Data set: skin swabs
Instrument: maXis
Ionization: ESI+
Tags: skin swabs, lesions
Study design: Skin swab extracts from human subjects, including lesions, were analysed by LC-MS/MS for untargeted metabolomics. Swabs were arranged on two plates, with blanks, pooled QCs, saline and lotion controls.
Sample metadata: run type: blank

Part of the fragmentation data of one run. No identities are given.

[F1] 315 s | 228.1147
     Ion m/z    rel. int.
    123.0099          190
    140.9894          100
    182.9826           78
    204.9633          133
    209.1884           66
    228.1182         1000

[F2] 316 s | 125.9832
     Ion m/z    rel. int.
     84.9592         1000

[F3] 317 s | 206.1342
     Ion m/z    rel. int.
    170.1133          318
    188.1311         1000
    189.1144          348

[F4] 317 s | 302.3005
     Ion m/z    rel. int.
     82.0243           79
    204.8357           79
    214.0804           97
    215.1280          107
    240.9937           45
    243.8975           75
    258.2792           79
    259.8357           92
    267.1968          102
    277.8454          134
    279.9323          128
    302.3030         1000

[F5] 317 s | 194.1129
     Ion m/z    rel. int.
     95.0517          167
    153.9717          186
    194.1153         1000

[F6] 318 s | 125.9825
     Ion m/z    rel. int.
     84.9604         1000
    125.9858          296

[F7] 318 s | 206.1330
     Ion m/z    rel. int.
    111.1256           37
    124.0544           53
    170.1126           45
    179.9864           54
    188.1289          301
    206.1370         1000

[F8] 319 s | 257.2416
     Ion m/z    rel. int.
    166.0542          132
    191.9653          934
    213.0724          681
    220.9122         1000

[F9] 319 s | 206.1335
     Ion m/z    rel. int.
     76.0750          143
    102.0555          172
    130.1224           46
    170.1192           79
    171.1237           72
    188.1236          123
    189.1256           81
    206.1374         1000

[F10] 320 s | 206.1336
     Ion m/z    rel. int.
     97.9441          510
    102.0580          612
    142.0910          578
    188.1248         1000

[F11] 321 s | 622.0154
     Ion m/z    rel. int.
    143.0516          967
    240.9080          837
    246.9347          728
    287.9373         1000
    288.9215          837
    352.8672          674
    352.9604          739
    373.9577          870
    393.9309          782
    395.9603          815
    411.9754          815
    418.7777          652
    508.7848          630
    617.3417          750

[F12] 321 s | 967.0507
     Ion m/z    rel. int.
    242.0902          126
    288.0069           92
    333.9805          114
    565.9750          100
    605.0010           88
    651.0519           87
    677.9946          256
    678.9796          114
    744.9653           88
    748.9244          110
    759.2951          100
    789.9980          133
    922.0182         1000
    923.0104          346
